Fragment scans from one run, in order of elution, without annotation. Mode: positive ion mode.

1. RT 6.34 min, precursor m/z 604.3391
mz = np.array([214.0508, 413.2684, 215.0535, 414.2723, 355.2667, 192.0698, 146.0643, 431.2791, 356.2686, 174.0582, 421.0729, 266.0343])
I = np.array([100, 40, 12, 11, 10, 9, 5, 5, 4, 4, 3, 2])

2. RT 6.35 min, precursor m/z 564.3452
mz = np.array([146.0644, 355.2668, 192.0695, 174.0587, 356.2704, 561.3339, 562.3428, 193.0734, 175.0621, 357.2768, 147.0672, 95.0923, 159.1212, 337.2516, 527.3255, 227.1837, 556.8255, 163.1162, 245.1583, 199.1518, 145.1034, 259.1724])
I = np.array([100, 81, 64, 46, 28, 15, 11, 10, 8, 7, 7, 7, 6, 6, 6, 5, 5, 4, 4, 4, 4, 4])

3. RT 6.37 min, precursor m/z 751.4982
mz = np.array([679.4617, 680.4668, 131.0751])
I = np.array([100, 35, 20])

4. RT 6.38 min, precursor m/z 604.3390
mz = np.array([214.0509, 413.2676, 414.2728, 215.0549, 355.2702, 431.2754, 174.0598, 192.0702, 146.0653, 602.3225, 601.3563, 601.2882, 561.3486, 601.8210])
I = np.array([100, 34, 14, 10, 5, 5, 4, 3, 3, 3, 3, 3, 2, 2])

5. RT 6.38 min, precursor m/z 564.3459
mz = np.array([146.0650, 192.0696, 355.2666, 174.0604, 564.3498, 561.3360, 357.2794, 562.3162, 527.3277, 527.8275, 356.2666, 147.0677, 107.0892, 159.1214, 556.8284, 149.0999, 153.0739, 183.1186, 193.0739, 557.3256, 561.2910, 238.0793])
I = np.array([100, 77, 68, 63, 35, 31, 24, 24, 21, 16, 14, 13, 12, 12, 12, 12, 11, 10, 10, 10, 10, 9])

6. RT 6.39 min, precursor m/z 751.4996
mz = np.array([679.4614, 680.4637, 131.0747, 681.4647])
I = np.array([100, 30, 20, 8])

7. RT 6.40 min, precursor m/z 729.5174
mz = np.array([131.0749, 103.0803, 132.0785, 117.0959, 189.1151, 175.1381, 233.1791, 247.1597])
I = np.array([100, 20, 12, 10, 9, 6, 2, 2])

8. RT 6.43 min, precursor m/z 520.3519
mz = np.array([184.0771, 517.3562, 185.0802, 125.0039, 518.3663, 483.3080, 517.3093, 104.1114, 165.0974])
I = np.array([100, 9, 6, 5, 4, 4, 3, 3, 2])

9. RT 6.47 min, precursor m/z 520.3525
mz = np.array([184.0774, 104.1121, 125.0047, 185.0806, 86.1023, 502.3300, 337.2782, 258.1132])
I = np.array([100, 26, 7, 7, 6, 4, 3, 3])

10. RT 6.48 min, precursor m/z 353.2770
mz = np.array([179.0378, 197.0491, 135.1200, 196.0700, 151.0417, 180.0422, 79.0619, 147.1232])
I = np.array([100, 6, 4, 4, 4, 4, 4, 3])

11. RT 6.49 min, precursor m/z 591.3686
mz = np.array([335.2148, 222.1311, 363.2089, 336.2173, 188.1470, 476.2948, 364.2104, 589.8294, 223.1351, 229.1579, 116.0752, 189.1495, 86.1024, 477.2997, 337.2176, 503.3239, 591.3668, 365.2155])
I = np.array([100, 63, 44, 30, 24, 12, 11, 11, 11, 8, 6, 4, 3, 3, 3, 2, 2, 2])

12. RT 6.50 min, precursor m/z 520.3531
mz = np.array([184.0774, 104.1122, 185.0802, 125.0047, 86.1021, 502.3293, 258.1134, 337.2746])
I = np.array([100, 25, 8, 7, 6, 4, 3, 3])

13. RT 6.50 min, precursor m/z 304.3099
mz = np.array([212.2406, 91.0598, 213.2443, 107.0907, 92.0625, 119.0908, 93.0755, 302.3097, 131.0911, 274.1340, 105.0769, 121.1087, 180.0867, 184.0774])
I = np.array([100, 99, 13, 10, 8, 7, 6, 6, 6, 6, 6, 5, 5, 5])

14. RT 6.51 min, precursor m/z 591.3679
mz = np.array([335.2155, 355.2653, 222.1307, 363.2099, 589.8267, 188.1484, 336.2177, 356.2664, 591.3656, 223.1348, 116.0745, 364.2112, 476.2986, 337.2533, 229.1609, 503.3215, 589.3772, 373.2745, 503.8319, 343.1704, 259.1732, 131.0744])
I = np.array([100, 87, 59, 57, 41, 32, 30, 19, 15, 14, 13, 11, 10, 8, 8, 7, 6, 6, 6, 6, 5, 5])

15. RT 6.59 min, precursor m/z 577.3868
mz = np.array([383.3347, 141.0222, 384.3387, 257.1935, 401.3431, 271.2088, 97.0702, 365.3243, 109.0696, 402.3486, 258.1982, 159.0331, 203.1475, 366.3278, 149.1022, 185.1364, 253.1994, 575.3605, 142.0252, 272.2136, 231.1756, 95.0889])
I = np.array([100, 41, 29, 26, 24, 19, 15, 12, 12, 11, 10, 9, 8, 6, 6, 5, 5, 5, 5, 5, 4, 4])

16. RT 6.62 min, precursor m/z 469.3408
mz = np.array([149.0990, 467.3164, 150.1028, 189.1317, 190.1341, 467.2721, 131.0756, 135.1219, 107.0893, 187.1526, 159.1255, 165.0972, 412.3705, 165.1294, 175.1167, 466.2921, 203.1461, 191.1426, 109.1083, 85.0334, 184.0810])
I = np.array([100, 62, 49, 46, 44, 43, 24, 17, 16, 14, 13, 13, 12, 12, 11, 11, 11, 11, 11, 11, 10])

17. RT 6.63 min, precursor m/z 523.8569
mz = np.array([490.3153, 165.0954, 131.0759, 490.8171, 184.0775, 521.3441, 103.0801, 149.1003, 104.1122, 259.1420, 117.0942, 522.3408, 85.0717, 223.1312, 175.1423, 201.0999, 230.1209, 107.0877, 189.1143, 491.3100, 199.1150, 493.2955])
I = np.array([100, 68, 63, 42, 35, 26, 21, 17, 16, 14, 13, 13, 13, 12, 11, 11, 10, 10, 9, 8, 8, 8])

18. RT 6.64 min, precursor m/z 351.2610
mz = np.array([349.2376, 123.0511, 179.0386, 107.0896, 93.0776, 349.1857, 106.0700, 150.0613, 161.1356])
I = np.array([100, 16, 12, 9, 8, 8, 8, 7, 7])

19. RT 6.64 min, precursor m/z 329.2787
mz = np.array([95.0910, 109.1065, 81.0758, 121.1063, 135.1212, 107.0905, 261.2249, 93.0750, 123.1209, 119.0896, 145.1063, 147.1216, 131.0898, 161.1373, 279.2346, 133.1054, 149.1382, 79.0601, 155.1115, 67.0605, 139.1149, 91.0592])
I = np.array([100, 73, 58, 47, 37, 34, 30, 28, 26, 24, 24, 22, 22, 22, 22, 21, 21, 20, 17, 15, 14, 13])

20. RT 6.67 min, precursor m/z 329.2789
mz = np.array([95.0908, 109.1059, 121.1053, 81.0761, 135.1210, 107.0900, 161.1375, 123.1224, 261.2259, 279.2364, 147.1225, 133.1052, 93.0755, 145.1054, 131.0908, 159.1205, 173.1282, 149.1369, 79.0594, 155.1104, 119.0890, 91.0597])
I = np.array([100, 57, 44, 43, 32, 27, 27, 23, 21, 21, 21, 20, 20, 19, 16, 16, 16, 16, 16, 15, 14, 13])

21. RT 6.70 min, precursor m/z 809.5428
mz = np.array([737.5041, 131.0749, 738.5075, 132.0777, 483.3074, 487.3819])
I = np.array([100, 75, 35, 24, 23, 16])

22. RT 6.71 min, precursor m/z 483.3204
mz = np.array([481.3317, 308.2981, 309.3018, 149.1005, 333.2449, 189.1314, 411.3674, 423.3285, 147.1228, 463.2763, 203.1447, 441.3394, 335.1537, 397.2680])
I = np.array([100, 36, 17, 10, 6, 6, 4, 3, 3, 2, 2, 2, 2, 2])

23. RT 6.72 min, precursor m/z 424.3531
mz = np.array([149.1008, 85.0338, 353.2025, 335.1913, 189.1301, 191.1114, 144.1055, 175.1150, 151.0805, 135.1207, 109.1052, 150.1033, 123.1222, 203.1453, 201.1310, 165.0967, 133.1053, 95.0913, 145.1057, 119.0887, 149.1364, 187.1539])
I = np.array([100, 93, 39, 39, 33, 21, 20, 17, 16, 13, 12, 12, 11, 11, 11, 11, 10, 9, 8, 8, 8, 8])

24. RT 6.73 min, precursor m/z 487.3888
mz = np.array([484.3510, 485.3529, 485.3058, 159.1205, 81.0748, 135.1201, 165.0954, 441.3347, 185.1380, 147.1219, 109.1064, 149.1016, 93.0748, 483.3491, 423.3298, 121.1060, 151.0788, 187.1534, 145.1068])
I = np.array([100, 30, 5, 5, 4, 4, 3, 3, 3, 3, 3, 3, 3, 3, 2, 2, 2, 2, 2])

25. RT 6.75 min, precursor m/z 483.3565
mz = np.array([481.3293, 308.2993, 333.2459, 189.1305, 309.3014, 149.0974, 173.1374])
I = np.array([100, 15, 10, 8, 7, 5, 5])

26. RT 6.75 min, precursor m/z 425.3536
mz = np.array([149.1006, 189.1319, 85.0343, 175.1172, 201.1324, 203.1454, 121.1060, 150.1035, 123.1210, 135.1230, 191.1107, 151.0807, 336.1969, 257.1922, 190.1346, 161.1373, 353.2042, 95.0913, 335.1893, 187.1142, 147.1231, 159.1206])
I = np.array([100, 45, 12, 12, 11, 10, 10, 9, 8, 8, 7, 7, 7, 7, 6, 6, 5, 5, 5, 5, 4, 4])

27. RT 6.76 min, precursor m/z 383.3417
mz = np.array([159.1213, 157.1060, 145.1055, 147.1213, 133.1065, 365.3225, 131.0896, 161.1366, 109.1057, 81.0755, 107.0909, 199.1524, 105.0750, 95.0901, 149.1376, 213.1657, 121.1058, 173.1359, 253.1988, 93.0746, 281.2309, 211.1520])
I = np.array([100, 99, 72, 51, 50, 47, 47, 44, 38, 36, 31, 29, 29, 29, 29, 28, 27, 27, 25, 24, 22, 20])

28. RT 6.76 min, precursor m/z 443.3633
mz = np.array([149.1005, 189.1311, 203.1474, 150.1053, 175.1156, 425.3465, 165.0945, 190.1342, 151.0798, 135.1217, 123.1219, 145.1045, 149.1368, 147.1213, 161.1362, 95.0906, 213.1676, 426.3473, 121.1052, 119.0905, 201.1678, 93.0756])
I = np.array([100, 56, 17, 15, 14, 11, 11, 10, 9, 9, 7, 7, 7, 6, 6, 5, 5, 4, 4, 4, 4, 4])

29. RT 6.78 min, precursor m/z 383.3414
mz = np.array([159.1212, 157.1052, 145.1057, 147.1209, 133.1058, 365.3232, 107.0906, 161.1371, 149.1373, 109.1070, 81.0757, 121.1055, 95.0913, 105.0748, 173.1363, 131.0892, 213.1672, 253.1988, 119.0897, 199.1508, 93.0759, 187.1521])
I = np.array([100, 88, 78, 66, 63, 59, 52, 46, 43, 41, 40, 38, 36, 31, 31, 29, 29, 28, 27, 26, 25, 23])

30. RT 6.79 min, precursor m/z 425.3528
mz = np.array([149.1002, 189.1309, 309.2605, 150.1031, 355.2676, 203.1463, 175.1160, 145.1057, 356.2679, 310.2639, 369.2805, 425.3493, 201.1327, 123.1209, 149.1365, 121.1046, 213.1667, 147.1202, 199.1495, 107.0900, 93.0762, 133.1049])
I = np.array([100, 42, 13, 12, 11, 10, 8, 8, 7, 6, 6, 6, 6, 6, 5, 5, 5, 5, 5, 5, 5, 5])

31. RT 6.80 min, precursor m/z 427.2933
mz = np.array([149.1005, 189.1308, 175.1163, 203.1466, 150.1036, 201.1291, 190.1343, 425.3419, 123.1221, 425.2858, 95.0921, 121.1054, 174.1086, 159.1186, 424.3478, 109.1029, 149.1359, 85.0342, 215.1828, 145.1059, 147.1220, 355.2237])
I = np.array([100, 38, 15, 12, 8, 5, 5, 5, 4, 4, 4, 4, 4, 4, 4, 4, 4, 3, 3, 3, 3, 3])

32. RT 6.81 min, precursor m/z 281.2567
mz = np.array([95.0911, 81.0760, 109.1058, 107.0906, 133.1058, 83.0914, 135.1216, 91.0600, 121.1053, 119.0901, 161.1376, 93.0753, 149.1368, 97.1068, 147.1223, 105.0744, 123.1212, 235.0014, 175.1524, 137.1006, 245.2278, 137.1383])
I = np.array([100, 65, 44, 39, 35, 35, 33, 33, 32, 31, 31, 30, 29, 27, 26, 25, 20, 20, 17, 16, 15, 15])

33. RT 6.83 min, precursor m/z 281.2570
mz = np.array([95.0904, 81.0757, 133.1065, 109.1060, 93.0752, 119.0899, 83.0906, 107.0905, 121.1061, 147.1212, 105.0753, 79.0604, 97.1069, 91.0602, 135.1221, 161.1376, 67.0608, 149.1360, 69.0764, 123.1223, 97.0702, 175.1525])
I = np.array([100, 69, 56, 52, 44, 44, 43, 37, 36, 36, 34, 32, 32, 28, 24, 24, 23, 22, 21, 19, 17, 16])

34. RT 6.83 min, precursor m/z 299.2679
mz = np.array([95.0909, 109.1064, 81.0756, 133.1052, 121.1054, 135.1211, 83.0914, 97.1065, 147.1209, 107.0904, 93.0756, 149.1370, 119.0899, 161.1369, 123.1213, 105.0745, 91.0598, 69.0762, 163.1517, 97.0702, 67.0614, 79.0596])
I = np.array([100, 78, 67, 55, 51, 47, 46, 44, 43, 42, 41, 35, 33, 30, 26, 24, 24, 22, 20, 20, 17, 16])

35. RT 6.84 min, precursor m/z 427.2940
mz = np.array([149.1004, 189.1310, 337.2064, 355.2214, 150.1047, 175.1156, 95.0909, 165.0955, 203.1465, 105.0747, 109.1060, 151.0806, 121.1062, 135.1215, 123.1212, 119.0928, 191.1080, 424.3391, 137.1346, 81.0759, 203.1845, 133.1047])
I = np.array([100, 30, 9, 9, 9, 8, 6, 6, 6, 6, 6, 5, 5, 5, 5, 5, 5, 4, 4, 3, 3, 3])

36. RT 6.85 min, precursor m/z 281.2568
mz = np.array([95.0911, 81.0757, 109.1065, 119.0899, 107.0905, 83.0914, 133.1055, 147.1210, 121.1056, 93.0754, 97.1066, 105.0748, 91.0598, 135.1220, 161.1373, 123.1216, 149.1372, 69.0756, 97.0705, 67.0615, 175.1516, 189.1665])
I = np.array([100, 92, 65, 56, 51, 51, 49, 46, 45, 42, 38, 37, 35, 34, 29, 25, 24, 23, 21, 18, 17, 16])

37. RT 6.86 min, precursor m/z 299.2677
mz = np.array([95.0907, 81.0755, 109.1059, 135.1215, 147.1216, 107.0906, 83.0912, 121.1060, 133.1052, 97.1067, 93.0747, 119.0907, 149.1377, 161.1371, 105.0754, 123.1212, 69.0762, 91.0595, 79.0604, 163.1512, 175.1532, 137.1006])
I = np.array([100, 76, 67, 52, 52, 51, 50, 47, 46, 44, 40, 39, 38, 34, 31, 29, 24, 24, 24, 20, 19, 17])

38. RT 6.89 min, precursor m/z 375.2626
mz = np.array([151.0795, 191.1104, 152.0831, 123.0853, 177.0945, 189.0936, 205.1264, 192.1129, 165.0967, 163.1185, 163.0787, 149.0651, 150.0718, 133.1060, 217.1265, 203.1077, 95.0878, 107.0905, 119.0883])
I = np.array([100, 21, 11, 7, 6, 5, 4, 3, 3, 3, 3, 3, 3, 2, 2, 2, 2, 2, 2])

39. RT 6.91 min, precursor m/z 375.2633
mz = np.array([151.0793, 191.1097, 152.0845, 177.0933, 123.0480, 95.0893, 123.0843, 163.0810, 189.0944, 337.2111, 149.0626, 205.1272, 137.0648, 355.2182, 203.1096, 175.1520, 123.1200, 150.0731, 165.0960, 133.1050, 359.2609, 187.1150])
I = np.array([100, 24, 11, 8, 6, 6, 5, 5, 5, 4, 4, 4, 4, 4, 4, 3, 3, 3, 3, 2, 2, 2])

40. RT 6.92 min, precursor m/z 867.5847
mz = np.array([131.0750, 795.5421, 132.0779, 796.5447, 189.1155])
I = np.array([100, 51, 29, 21, 14])

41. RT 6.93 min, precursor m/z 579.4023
mz = np.array([367.3375, 385.3470, 141.0223, 368.3414, 577.3598, 241.1989, 386.3492, 255.2151, 259.2079, 135.1208, 147.1203, 149.1354, 577.8595, 187.1522, 161.1369, 201.1676, 203.1829, 205.1623, 175.1512, 283.2449, 159.0342, 133.1060])
I = np.array([100, 58, 39, 35, 27, 20, 20, 20, 16, 14, 12, 12, 11, 11, 11, 9, 9, 8, 8, 8, 8, 8])

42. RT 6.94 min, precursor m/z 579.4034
mz = np.array([367.3384, 385.3474, 141.0224, 368.3408, 577.3578, 386.3532, 241.1974, 149.1365, 203.1823, 255.2138, 259.2091, 577.8643, 109.1065, 175.1526, 189.1663, 133.1054, 159.0331, 147.1209, 201.1677, 187.1511, 135.1196, 273.2242])
I = np.array([100, 53, 39, 30, 18, 16, 16, 13, 13, 12, 12, 12, 10, 8, 8, 7, 7, 7, 7, 7, 7, 6])

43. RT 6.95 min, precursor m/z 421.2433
mz = np.array([321.1474, 146.9855, 221.0593, 419.1844, 151.0799, 159.1207, 355.2187, 147.1218, 337.2125, 145.1040, 369.1959, 121.1058, 149.1006, 165.1002, 107.0917, 383.3304, 365.3257, 322.1537, 189.1326, 163.1139, 173.1379, 353.1863])
I = np.array([100, 63, 53, 44, 22, 21, 18, 16, 15, 14, 13, 12, 12, 11, 11, 10, 10, 10, 9, 9, 9, 8])

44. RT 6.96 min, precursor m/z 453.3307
mz = np.array([115.0419, 137.0663, 165.0941, 107.0901, 95.0916, 121.1057, 161.1389, 133.1051, 149.1007, 163.0816, 119.0911, 135.1222, 147.1190, 177.0931, 191.1101, 361.2739, 185.1359, 109.1041, 198.1279, 149.1383, 151.1183, 175.1481])
I = np.array([100, 35, 24, 21, 16, 16, 16, 15, 15, 15, 15, 13, 13, 12, 12, 12, 12, 11, 11, 10, 10, 10])

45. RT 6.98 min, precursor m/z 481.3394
mz = np.array([317.2481, 187.0405, 318.2510, 104.1124, 184.0765, 479.3152, 165.0956, 125.0042, 188.0448, 86.1021, 205.0490, 149.1001, 161.1340, 191.1104, 123.1234, 147.1230, 181.0286, 315.2285, 463.2764, 205.1255, 478.3056, 135.1219])
I = np.array([100, 35, 26, 14, 12, 11, 11, 5, 5, 4, 4, 4, 4, 3, 3, 3, 3, 3, 3, 3, 3, 3])

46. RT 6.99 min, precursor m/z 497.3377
mz = np.array([495.3064, 495.3447, 258.1187, 479.3134, 165.0932, 331.2312, 337.2547, 184.0767, 179.0787])
I = np.array([100, 50, 25, 15, 13, 13, 13, 13, 12])

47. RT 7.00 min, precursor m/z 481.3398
mz = np.array([317.2486, 187.0411, 318.2524, 165.0951, 184.0771, 224.0975, 104.1133, 149.1008, 479.3171, 109.1058, 133.1068, 181.0296, 205.0528, 125.0084, 315.2364, 137.1363, 189.1303, 175.1149, 240.1093, 205.1206, 105.0754, 95.0887])
I = np.array([100, 39, 29, 24, 15, 12, 11, 11, 8, 8, 8, 7, 7, 6, 6, 6, 5, 5, 5, 5, 4, 4])

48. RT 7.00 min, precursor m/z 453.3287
mz = np.array([317.2524, 109.1060, 151.0800, 135.1227, 165.0949, 173.1365, 361.2702, 357.2805, 145.1073, 147.1218, 121.1052, 189.1678, 119.0917, 135.0816, 149.0992, 115.0386, 123.0501, 149.1371])
I = np.array([100, 97, 82, 70, 64, 62, 57, 53, 51, 51, 49, 48, 46, 43, 42, 39, 39, 38])

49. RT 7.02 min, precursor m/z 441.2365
mz = np.array([149.0999, 189.1311, 165.0948, 147.1223, 190.1340, 109.1060, 203.1448, 175.1150, 201.1679, 151.0793, 135.1186, 121.1056, 175.1514, 133.1068, 159.1231, 215.1471, 81.0764, 257.0801, 203.1822, 205.1241, 161.0987, 189.1651])
I = np.array([100, 72, 30, 22, 16, 15, 15, 13, 11, 11, 11, 11, 11, 10, 10, 10, 9, 9, 9, 9, 9, 9])

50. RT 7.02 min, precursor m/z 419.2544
mz = np.array([197.0852, 231.1054, 198.0877, 235.0968, 95.0909, 219.1042, 181.0891, 154.0666, 107.0900, 151.0793, 182.0603, 195.1050, 123.1225, 135.1198, 109.1063, 119.0887, 81.0756, 237.1187, 191.0755, 161.1380, 177.0948, 215.1803])
I = np.array([100, 14, 13, 12, 11, 10, 9, 9, 9, 9, 9, 8, 8, 8, 7, 7, 6, 6, 6, 6, 6, 6])

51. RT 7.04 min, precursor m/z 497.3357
mz = np.array([495.3110, 258.1200, 185.1385, 135.0833, 179.0728, 331.2374, 161.1376])
I = np.array([100, 21, 20, 14, 14, 13, 12])

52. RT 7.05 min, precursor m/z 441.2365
mz = np.array([149.1014, 189.1302, 165.0945, 109.1054, 151.0790, 161.1367, 121.1078, 203.1489, 95.0892, 145.1056, 149.1361, 135.1235, 119.0878, 105.0744, 147.1164, 175.1531, 150.0991, 175.1148, 107.0908, 185.1360, 81.0759, 227.1508])
I = np.array([100, 55, 40, 24, 22, 21, 18, 17, 17, 15, 15, 14, 14, 12, 12, 12, 11, 11, 10, 10, 10, 10])

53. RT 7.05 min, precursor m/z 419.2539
mz = np.array([197.0849, 399.3266, 235.0995, 95.0898, 145.1050, 198.0881, 123.1210, 133.1057, 215.1825, 147.1222, 109.1051, 135.1221, 121.1059, 201.1658, 107.0894, 81.0761, 231.1077, 237.1149, 149.1377, 119.0887, 187.1521, 193.0544])
I = np.array([100, 24, 21, 20, 19, 18, 17, 16, 16, 16, 15, 15, 14, 14, 14, 13, 13, 13, 13, 13, 13, 12])

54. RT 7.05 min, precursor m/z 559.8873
mz = np.array([131.0754, 526.3425, 103.0803, 526.8444, 117.0955, 132.0779, 259.1418, 201.0983, 527.3511, 175.1383, 385.2246, 59.0607, 223.1291, 353.2481, 174.0928, 333.1966, 181.0866, 230.1171, 189.1162, 557.3141, 233.1837, 491.3149])
I = np.array([100, 67, 22, 21, 13, 10, 9, 8, 7, 7, 7, 6, 6, 5, 5, 5, 5, 5, 5, 5, 5, 4])

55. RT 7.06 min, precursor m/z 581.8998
mz = np.array([131.0747, 548.3561, 548.8559, 175.1356, 579.4312, 103.0794, 230.1201, 132.0799, 117.0966, 549.3592, 327.1760, 403.2372, 579.3529, 133.1039, 385.3465, 385.2225, 135.1216, 189.1161, 519.3230, 201.1019, 259.1422, 355.2631])
I = np.array([100, 79, 40, 14, 12, 11, 11, 10, 10, 9, 7, 6, 6, 6, 6, 5, 5, 5, 5, 5, 5, 5])

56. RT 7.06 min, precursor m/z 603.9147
mz = np.array([131.0746, 570.3682, 570.8718, 117.0949, 109.1073, 600.3824, 103.0802, 600.8902, 601.3673, 571.3727, 355.2630, 132.0781, 230.1212, 233.1771, 539.2678, 201.1004, 175.1377, 291.2139, 133.0909, 125.1030, 157.1064, 177.1189])
I = np.array([100, 60, 29, 29, 15, 14, 14, 11, 11, 10, 10, 9, 8, 8, 8, 8, 8, 7, 7, 7, 7, 6])

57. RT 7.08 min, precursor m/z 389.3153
mz = np.array([371.2965, 147.1213, 135.1210, 149.1371, 215.1833, 133.1051, 121.1058, 201.1664, 161.1365, 163.1530, 107.0912, 175.1523, 159.1209, 109.1050, 229.1998, 275.2012, 261.1871, 372.3002, 243.2129, 95.0901, 119.0908, 229.1640])
I = np.array([100, 59, 59, 50, 43, 42, 33, 33, 30, 29, 28, 27, 26, 26, 26, 24, 23, 23, 22, 21, 21, 18])

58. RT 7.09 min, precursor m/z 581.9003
mz = np.array([548.3560, 131.0744, 103.0818, 175.1352, 117.0966, 230.1180, 548.8574, 580.3453, 327.1838, 89.0650, 146.0625, 189.1216, 309.2121, 579.3759, 149.1356, 579.3311, 133.0896, 161.1367, 177.1144, 133.1064, 259.1395, 192.0728])
I = np.array([100, 96, 34, 28, 28, 25, 19, 16, 16, 12, 12, 12, 11, 11, 11, 10, 9, 9, 9, 9, 9, 9])

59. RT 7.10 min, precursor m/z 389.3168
mz = np.array([371.2968, 147.1220, 135.1212, 149.1377, 133.1053, 201.1684, 121.1053, 215.1827, 159.1205, 161.1364, 372.3026, 107.0907, 175.1524, 261.1879, 163.1524, 93.0757, 95.0909, 321.2591, 105.0753, 119.0900, 275.2037, 235.1721])
I = np.array([100, 64, 59, 52, 47, 40, 39, 37, 36, 35, 35, 34, 34, 32, 30, 28, 26, 25, 25, 24, 24, 23])

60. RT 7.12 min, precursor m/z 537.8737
mz = np.array([117.0961, 132.1071, 504.3265, 175.1380, 131.0751, 504.8356, 535.3145, 361.1812, 103.0792, 87.0509, 86.1009, 371.2401, 419.2222, 536.3484, 133.1080, 103.0475, 511.3161, 487.3263, 184.0790, 511.8467, 147.0721, 477.2751])
I = np.array([100, 78, 70, 69, 66, 47, 39, 37, 26, 25, 23, 20, 20, 19, 19, 19, 19, 19, 18, 16, 16, 16])

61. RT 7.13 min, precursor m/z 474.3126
mz = np.array([438.2908, 438.7917, 165.0953, 131.0752, 149.1029, 439.2926, 81.0763, 191.1101, 117.0952, 203.1168, 189.1313, 201.1036, 430.3014, 121.1043, 205.1255, 95.0919, 451.2751, 135.1208, 389.2592, 149.1364, 181.0848, 145.1073])
I = np.array([100, 79, 41, 37, 25, 22, 18, 15, 14, 14, 13, 12, 11, 11, 11, 10, 10, 10, 10, 9, 9, 9])

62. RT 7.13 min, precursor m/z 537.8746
mz = np.array([117.0968, 504.3296, 175.1374, 131.0741, 132.1065, 87.0490, 99.0872, 477.2738, 157.1281, 419.2209, 504.8320, 201.0982, 511.3442, 536.3290, 361.1848, 505.3376, 133.1069, 184.0759, 327.1777, 103.0434, 147.0651, 487.3212])
I = np.array([100, 61, 40, 40, 35, 30, 24, 24, 20, 20, 20, 19, 19, 19, 18, 18, 17, 16, 16, 14, 14, 14])

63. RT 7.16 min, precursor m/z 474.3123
mz = np.array([438.2898, 165.0937, 438.7942, 131.0755, 149.1010, 201.0972, 189.1332, 133.1058, 439.2923, 223.1325, 107.0914, 205.1252, 439.7910, 119.0905, 145.1052, 109.1062, 151.0787, 161.1384, 443.2656, 210.1039])
I = np.array([100, 50, 46, 24, 20, 16, 16, 13, 13, 12, 11, 9, 9, 8, 8, 8, 8, 8, 7, 7])

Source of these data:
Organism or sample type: Mus musculus
Acquired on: impact
Sample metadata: treatment: uninfected control; extract: 50% methanol; material: feces; method: LC-MS C18 positive ESI, maXis Impact; latitude and longitude as deposited: 32.84 N, 117.26 W; health: healthy; time: day 14 post-infection; infection phase: post
Keywords: Chagas, fecal, Trypanosoma cruzi
